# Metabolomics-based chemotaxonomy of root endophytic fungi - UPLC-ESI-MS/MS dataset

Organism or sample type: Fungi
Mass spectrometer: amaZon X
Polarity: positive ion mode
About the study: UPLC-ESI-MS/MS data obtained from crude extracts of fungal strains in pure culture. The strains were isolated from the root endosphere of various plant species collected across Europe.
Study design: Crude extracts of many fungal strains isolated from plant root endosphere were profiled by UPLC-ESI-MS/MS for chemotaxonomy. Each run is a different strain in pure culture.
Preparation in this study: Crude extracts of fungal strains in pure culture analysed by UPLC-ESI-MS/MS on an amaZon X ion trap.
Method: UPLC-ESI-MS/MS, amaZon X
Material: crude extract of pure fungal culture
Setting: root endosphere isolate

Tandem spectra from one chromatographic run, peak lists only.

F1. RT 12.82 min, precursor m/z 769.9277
| m/z | rel. int. |
|---|---|
| 237.0723 | 82 |
| 255.0951 | 109 |
| 265.1035 | 93 |
| 279.0949 | 301 |
| 281.1103 | 99 |
| 283.0771 | 122 |
| 295.1454 | 529 |
| 297.1039 | 114 |
| 309.1080 | 999 |
| 310.1426 | 151 |
| 311.0918 | 401 |
| 323.1561 | 111 |
| 325.1417 | 966 |
| 326.2260 | 91 |
| 327.1022 | 248 |
| 339.1696 | 114 |
| 391.2759 | 88 |
| 392.1428 | 121 |
| 410.2191 | 167 |
| 411.2074 | 746 |
| 412.1737 | 180 |
| 413.1891 | 204 |
| 474.7245 | 96 |
| 749.4832 | 171 |
| 750.4551 | 165 |
| 751.2491 | 82 |
| 751.5235 | 175 |
| 752.5129 | 107 |

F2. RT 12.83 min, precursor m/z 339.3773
| m/z | rel. int. |
|---|---|
| 199.1685 | 59 |
| 213.1892 | 75 |
| 227.2353 | 55 |
| 241.2252 | 80 |
| 255.2112 | 102 |
| 269.2764 | 82 |
| 303.2817 | 320 |
| 304.2673 | 61 |
| 321.2968 | 999 |
| 322.2933 | 140 |

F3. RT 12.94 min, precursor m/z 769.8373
| m/z | rel. int. |
|---|---|
| 309.2902 | 999 |
| 310.2600 | 290 |
| 425.1816 | 203 |
| 487.3739 | 798 |
| 489.2422 | 345 |
| 513.2999 | 427 |
| 561.1821 | 189 |
| 563.3754 | 220 |
| 565.3424 | 181 |
| 597.5375 | 281 |
| 628.3890 | 247 |
| 655.3262 | 740 |
| 655.4819 | 243 |
| 735.2499 | 534 |
| 736.3184 | 204 |
| 737.2682 | 320 |
| 738.1819 | 282 |
| 749.3578 | 354 |
| 749.6237 | 357 |
| 750.5143 | 880 |
| 750.6555 | 186 |
| 751.1163 | 324 |
| 751.4717 | 688 |
| 752.3812 | 595 |
| 763.5164 | 289 |
| 766.9381 | 237 |
| 767.4445 | 912 |
| 768.3268 | 549 |

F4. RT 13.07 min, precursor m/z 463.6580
| m/z | rel. int. |
|---|---|
| 185.0520 | 191 |
| 206.9282 | 156 |
| 303.0973 | 310 |
| 319.2063 | 80 |
| 321.1963 | 77 |
| 337.1868 | 83 |
| 343.2563 | 92 |
| 355.2169 | 999 |
| 356.2022 | 294 |
| 357.2912 | 84 |
| 375.2982 | 83 |
| 378.1700 | 72 |
| 386.0847 | 76 |
| 391.1546 | 74 |
| 407.1390 | 84 |
| 417.1982 | 256 |
| 419.1892 | 298 |
| 420.2247 | 84 |
| 427.3124 | 103 |
| 431.2119 | 202 |
| 432.2176 | 168 |
| 433.0208 | 104 |
| 433.2773 | 243 |
| 441.0151 | 72 |
| 444.2376 | 110 |
| 445.3274 | 583 |
| 446.2680 | 207 |
| 447.3267 | 254 |

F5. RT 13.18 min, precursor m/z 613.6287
| m/z | rel. int. |
|---|---|
| 207.0564 | 178 |
| 229.0731 | 204 |
| 249.0406 | 132 |
| 257.0143 | 205 |
| 289.0590 | 273 |
| 303.0375 | 524 |
| 304.0632 | 163 |
| 305.2644 | 154 |
| 307.3260 | 173 |
| 313.1918 | 152 |
| 321.0569 | 708 |
| 331.1503 | 350 |
| 407.2303 | 218 |
| 415.2294 | 134 |
| 426.1484 | 138 |
| 427.1778 | 667 |
| 428.1648 | 375 |
| 456.1198 | 259 |
| 472.1234 | 248 |
| 568.3102 | 395 |
| 581.1796 | 183 |
| 582.2012 | 145 |
| 593.3699 | 148 |
| 594.4227 | 200 |
| 595.2692 | 999 |
| 596.3344 | 373 |
| 597.1293 | 163 |
| 611.3549 | 341 |

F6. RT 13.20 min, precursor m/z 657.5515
| m/z | rel. int. |
|---|---|
| 207.0484 | 50 |
| 271.0678 | 85 |
| 303.0534 | 999 |
| 304.0397 | 144 |
| 375.1487 | 224 |
| 376.1772 | 49 |
| 377.2206 | 80 |
| 379.3079 | 42 |
| 391.3464 | 45 |
| 611.2880 | 57 |
| 615.0565 | 49 |
| 623.1710 | 51 |
| 625.1942 | 130 |
| 626.2654 | 65 |
| 627.2938 | 151 |
| 637.2940 | 89 |
| 638.3903 | 88 |
| 639.2348 | 125 |
| 640.2593 | 132 |
| 641.3784 | 50 |
| 653.2830 | 45 |
| 655.4009 | 261 |

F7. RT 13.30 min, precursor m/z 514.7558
| m/z | rel. int. |
|---|---|
| 240.2770 | 724 |
| 241.2363 | 112 |
| 423.4933 | 999 |
| 424.5080 | 134 |

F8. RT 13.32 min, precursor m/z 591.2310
| m/z | rel. int. |
|---|---|
| 207.0769 | 88 |
| 271.0010 | 127 |
| 303.0481 | 999 |
| 304.0370 | 87 |
| 311.2111 | 443 |
| 311.3530 | 71 |
| 312.2721 | 151 |
| 325.2769 | 86 |
| 392.2881 | 129 |
| 447.2313 | 76 |
| 505.1524 | 104 |
| 511.2932 | 64 |
| 529.2675 | 78 |
| 530.2985 | 73 |
| 543.3113 | 272 |
| 544.3536 | 98 |
| 545.3025 | 59 |
| 557.2405 | 84 |
| 558.2744 | 60 |
| 559.2485 | 867 |
| 560.2101 | 305 |
| 561.1191 | 62 |
| 571.2250 | 222 |
| 572.2668 | 187 |
| 573.2434 | 146 |
| 574.2555 | 125 |
| 575.3170 | 57 |
| 589.3596 | 265 |

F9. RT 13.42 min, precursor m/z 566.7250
| m/z | rel. int. |
|---|---|
| 341.2906 | 661 |
| 342.3007 | 153 |
| 385.7820 | 52 |
| 386.2820 | 62 |
| 387.2576 | 999 |
| 387.7481 | 349 |
| 388.2387 | 420 |
| 388.7302 | 181 |
| 389.1959 | 68 |
| 415.2090 | 67 |
| 507.2330 | 75 |

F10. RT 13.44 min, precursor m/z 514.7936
| m/z | rel. int. |
|---|---|
| 228.9947 | 185 |
| 233.1735 | 67 |
| 240.2509 | 309 |
| 253.0794 | 66 |
| 257.2538 | 57 |
| 273.0695 | 54 |
| 381.2469 | 82 |
| 382.2805 | 74 |
| 395.3484 | 257 |
| 411.1650 | 59 |
| 422.5160 | 999 |
| 423.4910 | 400 |
| 435.3111 | 95 |
| 437.2577 | 56 |
| 455.3539 | 55 |
| 469.2819 | 53 |
| 477.3043 | 128 |
| 478.2327 | 66 |
| 481.3132 | 125 |
| 485.2640 | 64 |
| 495.2518 | 107 |
| 497.0999 | 244 |
| 497.3929 | 60 |
| 498.2198 | 144 |
| 505.3897 | 59 |
| 506.2092 | 76 |
| 506.6011 | 62 |
| 513.2932 | 68 |

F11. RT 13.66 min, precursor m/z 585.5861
| m/z | rel. int. |
|---|---|
| 186.1464 | 44 |
| 202.9599 | 233 |
| 204.0031 | 101 |
| 229.0405 | 999 |
| 230.0280 | 44 |
| 303.0363 | 174 |
| 327.3662 | 55 |
| 337.0294 | 48 |
| 377.3031 | 47 |
| 379.1174 | 46 |
| 390.1789 | 77 |
| 438.2409 | 48 |
| 471.3346 | 117 |
| 498.3581 | 52 |
| 510.2093 | 50 |
| 515.3342 | 64 |
| 529.2479 | 72 |
| 542.2065 | 98 |
| 543.1620 | 469 |
| 544.1766 | 127 |
| 545.1609 | 61 |
| 551.3032 | 95 |
| 555.1278 | 48 |
| 567.2723 | 48 |
| 568.2723 | 47 |
| 571.2389 | 197 |
| 573.8657 | 105 |
| 583.2463 | 67 |

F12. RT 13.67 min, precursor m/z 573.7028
| m/z | rel. int. |
|---|---|
| 207.1385 | 238 |
| 229.0434 | 216 |
| 249.0306 | 149 |
| 253.1156 | 160 |
| 303.0806 | 594 |
| 318.9966 | 202 |
| 369.2271 | 999 |
| 370.3245 | 143 |
| 393.1409 | 247 |
| 410.1802 | 201 |
| 411.2202 | 209 |
| 418.1331 | 184 |
| 425.2856 | 377 |
| 429.1339 | 168 |
| 473.3482 | 177 |
| 474.0987 | 149 |
| 491.2361 | 143 |
| 527.1602 | 170 |
| 535.3282 | 456 |
| 536.3333 | 381 |
| 537.3459 | 245 |
| 539.2468 | 205 |
| 541.2618 | 184 |
| 543.2609 | 497 |
| 554.2704 | 399 |
| 555.3153 | 524 |
| 556.3342 | 183 |
| 557.3321 | 400 |

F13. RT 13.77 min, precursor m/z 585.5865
| m/z | rel. int. |
|---|---|
| 229.0157 | 63 |
| 271.0261 | 46 |
| 284.3055 | 68 |
| 303.0601 | 999 |
| 304.0288 | 151 |
| 371.2022 | 78 |
| 459.2229 | 47 |
| 462.1322 | 51 |
| 538.2706 | 42 |
| 540.6163 | 46 |
| 541.4448 | 54 |
| 548.3032 | 56 |
| 553.1786 | 41 |
| 555.1628 | 62 |
| 566.1936 | 67 |
| 566.4246 | 43 |
| 567.4068 | 104 |
| 569.1954 | 55 |

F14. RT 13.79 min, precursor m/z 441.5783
| m/z | rel. int. |
|---|---|
| 187.1383 | 187 |
| 189.1713 | 153 |
| 203.1356 | 159 |
| 207.0538 | 174 |
| 212.0814 | 270 |
| 233.1377 | 155 |
| 251.1481 | 212 |
| 255.2724 | 182 |
| 287.2316 | 161 |
| 290.3030 | 188 |
| 299.0773 | 174 |
| 321.1913 | 191 |
| 337.3205 | 427 |
| 345.2318 | 488 |
| 363.1619 | 209 |
| 369.1010 | 204 |
| 379.0996 | 221 |
| 381.2099 | 782 |
| 382.2758 | 332 |
| 395.4123 | 298 |
| 408.2198 | 188 |
| 409.3370 | 256 |
| 410.3683 | 195 |
| 413.2346 | 169 |
| 422.2365 | 345 |
| 423.2999 | 999 |
| 424.3628 | 834 |
| 429.3657 | 152 |

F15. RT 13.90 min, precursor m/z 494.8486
| m/z | rel. int. |
|---|---|
| 242.2121 | 49 |
| 270.3355 | 863 |
| 271.2681 | 96 |
| 298.3525 | 83 |
| 381.1945 | 45 |
| 439.2203 | 74 |
| 461.2739 | 999 |
| 462.2568 | 340 |
| 463.2788 | 317 |
| 464.3379 | 61 |
| 476.2709 | 88 |
| 477.2758 | 136 |
| 478.3538 | 41 |
| 479.2957 | 54 |
| 493.3011 | 52 |

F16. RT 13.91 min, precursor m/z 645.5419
| m/z | rel. int. |
|---|---|
| 257.0297 | 108 |
| 289.0120 | 264 |
| 441.2639 | 65 |
| 595.2800 | 49 |
| 627.3040 | 999 |
| 628.2942 | 386 |
| 629.3204 | 76 |
| 643.2550 | 64 |

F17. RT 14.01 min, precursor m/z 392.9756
| m/z | rel. int. |
|---|---|
| 149.0294 | 999 |
| 149.9903 | 193 |
| 167.0000 | 325 |
| 259.9927 | 43 |
| 267.0282 | 87 |
| 275.1777 | 55 |
| 278.7187 | 172 |
| 279.0779 | 398 |
| 279.7748 | 63 |
| 281.1600 | 470 |
| 375.3703 | 58 |

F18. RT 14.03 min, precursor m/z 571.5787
| m/z | rel. int. |
|---|---|
| 178.0844 | 95 |
| 188.9853 | 117 |
| 232.7724 | 126 |
| 234.9834 | 293 |
| 287.1028 | 180 |
| 299.3021 | 146 |
| 303.0205 | 180 |
| 371.0748 | 164 |
| 445.1302 | 100 |
| 450.2717 | 118 |
| 457.3257 | 153 |
| 458.1524 | 158 |
| 459.2969 | 135 |
| 469.4906 | 100 |
| 473.2665 | 416 |
| 473.7143 | 113 |
| 478.5709 | 999 |
| 479.4978 | 481 |
| 491.2245 | 104 |
| 513.2746 | 125 |
| 535.3735 | 498 |
| 537.3356 | 439 |
| 552.4330 | 150 |
| 553.2563 | 248 |
| 554.4160 | 217 |
| 555.1450 | 687 |
| 555.3041 | 259 |
| 564.8398 | 115 |

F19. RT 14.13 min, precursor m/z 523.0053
| m/z | rel. int. |
|---|---|
| 268.2185 | 41 |
| 270.3337 | 999 |
| 298.3506 | 867 |
| 299.3642 | 154 |

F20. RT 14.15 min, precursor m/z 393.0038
| m/z | rel. int. |
|---|---|
| 149.0228 | 999 |
| 167.0238 | 401 |
| 171.1664 | 198 |
| 173.0835 | 274 |
| 195.1226 | 219 |
| 199.0519 | 197 |
| 211.1621 | 191 |
| 213.0266 | 121 |
| 225.1650 | 124 |
| 227.1795 | 257 |
| 249.1980 | 136 |
| 260.2126 | 185 |
| 263.2150 | 148 |
| 265.1249 | 184 |
| 267.0948 | 545 |
| 268.1279 | 366 |
| 279.1116 | 778 |
| 280.1217 | 136 |
| 281.1371 | 726 |
| 282.0732 | 259 |
| 289.1303 | 227 |
| 291.2280 | 134 |
| 295.0679 | 131 |
| 307.1212 | 186 |
| 321.1489 | 181 |
| 373.2564 | 390 |
| 374.2482 | 268 |
| 375.2788 | 142 |

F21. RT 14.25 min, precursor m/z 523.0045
| m/z | rel. int. |
|---|---|
| 255.1108 | 96 |
| 268.2997 | 56 |
| 270.3177 | 991 |
| 296.2763 | 51 |
| 298.3359 | 999 |
| 299.3311 | 220 |
| 365.1206 | 40 |
| 379.3409 | 59 |
| 411.2854 | 52 |
| 465.2219 | 51 |
| 477.1780 | 79 |
| 479.2209 | 48 |
| 492.2267 | 52 |
| 495.2932 | 40 |
| 503.3325 | 86 |
| 504.3224 | 82 |
| 505.2240 | 102 |
| 507.3567 | 73 |
| 521.2590 | 44 |

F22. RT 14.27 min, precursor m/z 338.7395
| m/z | rel. int. |
|---|---|
| 121.1250 | 62 |
| 125.1264 | 95 |
| 128.1629 | 49 |
| 135.1364 | 131 |
| 149.1389 | 89 |
| 155.0670 | 59 |
| 163.1686 | 141 |
| 167.1807 | 56 |
| 170.1048 | 87 |
| 177.1594 | 73 |
| 184.0847 | 53 |
| 207.0471 | 105 |
| 209.2242 | 60 |
| 212.2216 | 86 |
| 221.1771 | 62 |
| 223.2007 | 62 |
| 225.0180 | 55 |
| 226.2432 | 50 |
| 227.0829 | 52 |
| 233.1878 | 53 |
| 240.2334 | 97 |
| 247.1817 | 53 |
| 296.3671 | 52 |
| 303.3340 | 886 |
| 304.2504 | 118 |
| 305.0349 | 197 |
| 321.2715 | 999 |
| 322.2388 | 84 |

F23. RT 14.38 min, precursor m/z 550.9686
| m/z | rel. int. |
|---|---|
| 298.3519 | 999 |
| 299.3445 | 200 |

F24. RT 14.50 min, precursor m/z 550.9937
| m/z | rel. int. |
|---|---|
| 298.3316 | 999 |
| 299.3368 | 212 |
| 491.3853 | 41 |

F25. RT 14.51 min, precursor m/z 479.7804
| m/z | rel. int. |
|---|---|
| 197.0977 | 999 |
| 198.2040 | 92 |
| 239.0560 | 95 |
| 326.3342 | 50 |
| 355.2531 | 41 |
| 366.1843 | 43 |
| 378.3192 | 47 |
| 386.7722 | 49 |
| 391.1561 | 42 |
| 407.2827 | 102 |
| 414.7721 | 44 |
| 421.2854 | 80 |
| 423.0844 | 47 |
| 433.9917 | 52 |
| 434.6635 | 41 |
| 435.3720 | 81 |
| 436.3252 | 59 |
| 447.2267 | 60 |
| 460.2708 | 76 |
| 461.2566 | 88 |
| 462.4567 | 67 |
| 463.2328 | 109 |

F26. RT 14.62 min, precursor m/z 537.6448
| m/z | rel. int. |
|---|---|
| 197.1031 | 122 |
| 213.0571 | 82 |
| 255.1538 | 999 |
| 256.1248 | 116 |
| 491.3677 | 198 |
| 492.3249 | 63 |

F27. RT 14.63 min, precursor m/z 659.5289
| m/z | rel. int. |
|---|---|
| 271.0303 | 47 |
| 303.0290 | 999 |
| 304.0023 | 90 |
| 627.3088 | 296 |
| 628.3034 | 123 |
| 629.3050 | 42 |
| 657.4360 | 107 |

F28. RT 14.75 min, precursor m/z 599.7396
| m/z | rel. int. |
|---|---|
| 229.0541 | 244 |
| 231.0627 | 75 |
| 265.1157 | 65 |
| 304.0221 | 63 |
| 342.3034 | 190 |
| 343.1175 | 120 |
| 375.2220 | 119 |
| 381.2098 | 80 |
| 391.1331 | 74 |
| 392.2031 | 151 |
| 411.2303 | 94 |
| 415.2530 | 194 |
| 437.1175 | 66 |
| 446.3655 | 84 |
| 473.2811 | 74 |
| 523.3155 | 114 |
| 540.4598 | 65 |
| 549.6490 | 71 |
| 555.3163 | 94 |
| 567.2805 | 999 |
| 568.3581 | 659 |
| 569.2426 | 197 |
| 580.4608 | 80 |
| 580.9911 | 64 |
| 583.2921 | 130 |
| 597.2862 | 188 |
| 597.6053 | 80 |
| 598.1808 | 74 |

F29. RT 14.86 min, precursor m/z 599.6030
| m/z | rel. int. |
|---|---|
| 230.0960 | 98 |
| 283.2310 | 121 |
| 328.2521 | 93 |
| 342.2303 | 378 |
| 343.2154 | 99 |
| 371.1935 | 176 |
| 391.2873 | 126 |
| 415.2012 | 566 |
| 416.2173 | 87 |
| 474.4071 | 87 |
| 487.3185 | 96 |
| 488.1872 | 150 |
| 497.2422 | 103 |
| 531.3356 | 108 |
| 555.2291 | 97 |
| 562.4438 | 115 |
| 565.3690 | 88 |
| 567.2657 | 357 |
| 569.3589 | 115 |
| 580.3407 | 153 |
| 580.5094 | 123 |
| 581.2455 | 247 |
| 582.4000 | 364 |
| 583.1847 | 160 |
| 584.4547 | 90 |
| 595.3971 | 197 |
| 596.2509 | 116 |
| 597.3578 | 999 |

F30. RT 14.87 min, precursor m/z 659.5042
| m/z | rel. int. |
|---|---|
| 221.1144 | 999 |
| 224.7436 | 132 |
| 257.0809 | 553 |
| 281.0671 | 713 |
| 289.0555 | 610 |
| 289.9996 | 117 |
| 303.0455 | 870 |
| 336.3582 | 359 |
| 336.8214 | 725 |
| 337.1671 | 562 |
| 337.9191 | 126 |
| 338.1733 | 150 |
| 392.2514 | 417 |
| 393.2309 | 358 |
| 445.3147 | 142 |
| 453.3818 | 127 |
| 459.2933 | 122 |
| 489.2827 | 157 |
| 501.1678 | 145 |
| 557.2607 | 143 |
| 619.4005 | 133 |
| 621.4134 | 348 |
| 627.2237 | 357 |
| 628.2696 | 168 |
| 640.3994 | 263 |
| 641.2461 | 210 |
| 657.4481 | 317 |
| 659.5122 | 126 |

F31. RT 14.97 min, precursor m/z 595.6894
| m/z | rel. int. |
|---|---|
| 255.1476 | 273 |
| 271.1570 | 133 |
| 313.1779 | 999 |
| 314.1495 | 155 |

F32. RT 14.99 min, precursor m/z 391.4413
| m/z | rel. int. |
|---|---|
| 149.0482 | 283 |
| 155.1508 | 167 |
| 157.0615 | 156 |
| 161.0956 | 179 |
| 183.1106 | 353 |
| 185.2068 | 170 |
| 187.1376 | 158 |
| 195.1443 | 166 |
| 207.1449 | 178 |
| 209.1142 | 194 |
| 225.1231 | 180 |
| 235.1135 | 185 |
| 237.1349 | 189 |
| 239.0767 | 209 |
| 249.1832 | 346 |
| 251.0999 | 297 |
| 265.1212 | 999 |
| 266.1386 | 513 |
| 267.1163 | 922 |
| 268.0837 | 193 |
| 279.1205 | 242 |
| 307.1960 | 161 |
| 321.2244 | 324 |
| 349.2338 | 170 |
| 364.3246 | 162 |
| 373.2439 | 361 |
| 376.1985 | 207 |
| 377.1854 | 221 |

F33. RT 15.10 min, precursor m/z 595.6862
| m/z | rel. int. |
|---|---|
| 255.1508 | 252 |
| 271.1254 | 126 |
| 313.1813 | 999 |
| 314.1797 | 151 |

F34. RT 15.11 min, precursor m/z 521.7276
| m/z | rel. int. |
|---|---|
| 239.0724 | 534 |
| 271.2982 | 40 |
| 298.2033 | 59 |
| 461.3113 | 999 |
| 462.3318 | 190 |
| 463.3728 | 89 |
| 499.8592 | 41 |
| 505.3421 | 67 |

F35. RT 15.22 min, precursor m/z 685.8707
| m/z | rel. int. |
|---|---|
| 196.2293 | 294 |
| 292.9907 | 171 |
| 303.0248 | 199 |
| 405.2405 | 200 |
| 421.0532 | 201 |
| 428.4595 | 186 |
| 429.1033 | 342 |
| 437.2409 | 566 |
| 494.3658 | 195 |
| 515.3355 | 776 |
| 560.1468 | 178 |
| 583.2175 | 177 |
| 611.4236 | 390 |
| 616.2093 | 186 |
| 640.2761 | 999 |
| 640.4228 | 397 |
| 641.3339 | 943 |
| 642.0847 | 568 |
| 646.2717 | 169 |
| 649.4011 | 450 |
| 653.4133 | 383 |
| 667.2094 | 179 |
| 668.4507 | 203 |
| 676.7102 | 446 |
| 681.8600 | 373 |
| 682.2741 | 447 |
| 683.3208 | 918 |
| 684.3481 | 348 |

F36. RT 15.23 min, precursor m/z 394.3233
| m/z | rel. int. |
|---|---|
| 134.1616 | 47 |
| 199.1196 | 108 |
| 211.1449 | 83 |
| 227.1763 | 42 |
| 251.2327 | 76 |
| 267.1819 | 244 |
| 268.1823 | 999 |
| 269.1663 | 389 |
| 270.1352 | 62 |
| 283.2393 | 43 |
| 309.2123 | 65 |
| 323.2324 | 52 |
| 335.2234 | 157 |
| 375.2675 | 67 |

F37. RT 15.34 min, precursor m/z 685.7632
| m/z | rel. int. |
|---|---|
| 355.9601 | 52 |
| 375.1470 | 72 |
| 406.7088 | 156 |
| 491.3014 | 63 |
| 499.0534 | 144 |
| 511.8969 | 589 |
| 513.3969 | 56 |
| 531.2405 | 122 |
| 575.4286 | 103 |
| 594.5546 | 173 |
| 611.2720 | 99 |
| 615.3031 | 59 |
| 626.1467 | 83 |
| 631.2719 | 203 |
| 635.4280 | 589 |
| 640.1333 | 318 |
| 645.0231 | 70 |
| 647.2400 | 41 |
| 655.2930 | 999 |
| 658.3348 | 179 |
| 664.6785 | 88 |
| 666.3345 | 114 |
| 671.3972 | 168 |
| 680.3597 | 141 |
| 681.5842 | 282 |
| 683.4664 | 230 |

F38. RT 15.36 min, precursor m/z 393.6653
| m/z | rel. int. |
|---|---|
| 173.1154 | 59 |
| 199.1065 | 78 |
| 201.1061 | 58 |
| 211.1273 | 47 |
| 225.1565 | 50 |
| 239.1616 | 43 |
| 241.1300 | 48 |
| 249.0959 | 45 |
| 251.1683 | 51 |
| 253.1064 | 60 |
| 267.1464 | 209 |
| 268.1335 | 999 |
| 269.1627 | 498 |
| 270.1441 | 69 |
| 281.1682 | 43 |
| 283.1664 | 45 |
| 291.1896 | 48 |
| 297.2031 | 66 |
| 309.2022 | 53 |
| 310.1803 | 40 |
| 311.2502 | 42 |
| 323.1990 | 87 |
| 335.2777 | 153 |
| 375.3084 | 80 |

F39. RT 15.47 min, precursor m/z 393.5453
| m/z | rel. int. |
|---|---|
| 171.0948 | 44 |
| 183.1423 | 46 |
| 195.1431 | 47 |
| 199.1345 | 63 |
| 211.1160 | 102 |
| 227.1152 | 72 |
| 241.1467 | 73 |
| 249.1255 | 58 |
| 251.1677 | 132 |
| 253.1532 | 41 |
| 265.1929 | 53 |
| 267.1741 | 241 |
| 268.1221 | 999 |
| 269.1744 | 471 |
| 270.2012 | 60 |
| 283.1862 | 60 |
| 291.1863 | 43 |
| 297.2243 | 44 |
| 309.2224 | 87 |
| 323.1826 | 81 |
| 335.2613 | 230 |
| 336.2478 | 47 |
| 375.2775 | 104 |
| 377.2035 | 42 |

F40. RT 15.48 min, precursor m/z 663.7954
| m/z | rel. int. |
|---|---|
| 495.2442 | 144 |
| 496.2524 | 50 |
| 551.2457 | 752 |
| 552.2771 | 234 |
| 553.2761 | 58 |
| 607.2753 | 999 |
| 608.2792 | 451 |
| 609.2797 | 92 |

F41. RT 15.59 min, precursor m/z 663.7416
| m/z | rel. int. |
|---|---|
| 336.1925 | 40 |
| 495.2784 | 152 |
| 496.2377 | 62 |
| 551.2718 | 616 |
| 552.2783 | 274 |
| 607.3159 | 999 |
| 608.2657 | 357 |
| 609.2838 | 102 |
| 627.3505 | 58 |

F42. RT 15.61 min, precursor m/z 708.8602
| m/z | rel. int. |
|---|---|
| 323.2989 | 50 |
| 371.2334 | 65 |
| 387.1523 | 61 |
| 429.2791 | 188 |
| 607.3145 | 240 |
| 608.2538 | 71 |
| 663.3976 | 999 |
| 664.3521 | 452 |
| 665.2782 | 65 |

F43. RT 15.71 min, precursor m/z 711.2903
| m/z | rel. int. |
|---|---|
| 329.1973 | 101 |
| 371.2180 | 251 |
| 372.2707 | 74 |
| 387.2180 | 157 |
| 388.2081 | 45 |
| 429.2465 | 999 |
| 430.2223 | 204 |
| 530.4918 | 90 |
| 607.3411 | 68 |
| 608.3696 | 58 |
| 663.3928 | 216 |
| 664.3768 | 362 |
| 665.3891 | 102 |

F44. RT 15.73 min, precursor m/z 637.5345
| m/z | rel. int. |
|---|---|
| 237.1042 | 47 |
| 295.1816 | 93 |
| 297.1624 | 110 |
| 313.1564 | 69 |
| 355.1927 | 539 |
| 356.2073 | 116 |
| 519.3640 | 133 |
| 520.4030 | 68 |
| 577.4097 | 999 |
| 578.3741 | 321 |
| 579.3714 | 84 |
| 635.4303 | 86 |

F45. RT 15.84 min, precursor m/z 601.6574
| m/z | rel. int. |
|---|---|
| 349.1762 | 999 |
| 350.1495 | 123 |
| 459.2375 | 50 |

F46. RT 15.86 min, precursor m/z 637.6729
| m/z | rel. int. |
|---|---|
| 295.2085 | 118 |
| 297.1060 | 171 |
| 355.1715 | 635 |
| 356.1947 | 132 |
| 519.3628 | 136 |
| 520.3613 | 80 |
| 577.3917 | 999 |
| 578.3939 | 382 |
| 579.4126 | 132 |
| 592.2983 | 45 |
| 619.2643 | 56 |
| 620.4462 | 56 |

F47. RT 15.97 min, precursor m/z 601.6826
| m/z | rel. int. |
|---|---|
| 283.1952 | 52 |
| 302.9889 | 71 |
| 309.2079 | 55 |
| 323.3600 | 53 |
| 349.1476 | 999 |
| 350.1779 | 160 |
| 415.1781 | 158 |
| 545.3666 | 93 |
| 557.2314 | 52 |
| 564.3529 | 46 |
| 583.3765 | 84 |
| 585.2942 | 60 |

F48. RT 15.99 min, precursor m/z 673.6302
| m/z | rel. int. |
|---|---|
| 270.9786 | 46 |
| 303.0461 | 999 |
| 304.0266 | 183 |
| 601.4587 | 229 |
| 615.2913 | 40 |
| 634.4063 | 51 |
| 637.3772 | 211 |
| 638.4076 | 55 |
| 639.4006 | 79 |
| 640.4064 | 45 |
| 641.3293 | 255 |
| 642.3358 | 104 |
| 671.4141 | 49 |

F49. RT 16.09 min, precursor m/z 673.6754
| m/z | rel. int. |
|---|---|
| 271.0156 | 47 |
| 303.0308 | 999 |
| 303.9977 | 135 |
| 629.3298 | 126 |
| 630.2311 | 49 |

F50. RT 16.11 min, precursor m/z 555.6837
| m/z | rel. int. |
|---|---|
| 327.1625 | 42 |
| 371.1794 | 78 |
| 461.3329 | 171 |
| 462.3657 | 71 |
| 519.3811 | 999 |
| 520.3378 | 262 |
| 521.3474 | 49 |

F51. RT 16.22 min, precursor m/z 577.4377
| m/z | rel. int. |
|---|---|
| 237.1238 | 101 |
| 253.1344 | 164 |
| 295.1964 | 585 |
| 296.1498 | 44 |
| 535.3242 | 999 |
| 536.3896 | 330 |
| 537.3416 | 68 |
| 559.2587 | 114 |
| 560.2833 | 53 |
| 561.1073 | 53 |
| 575.3425 | 845 |
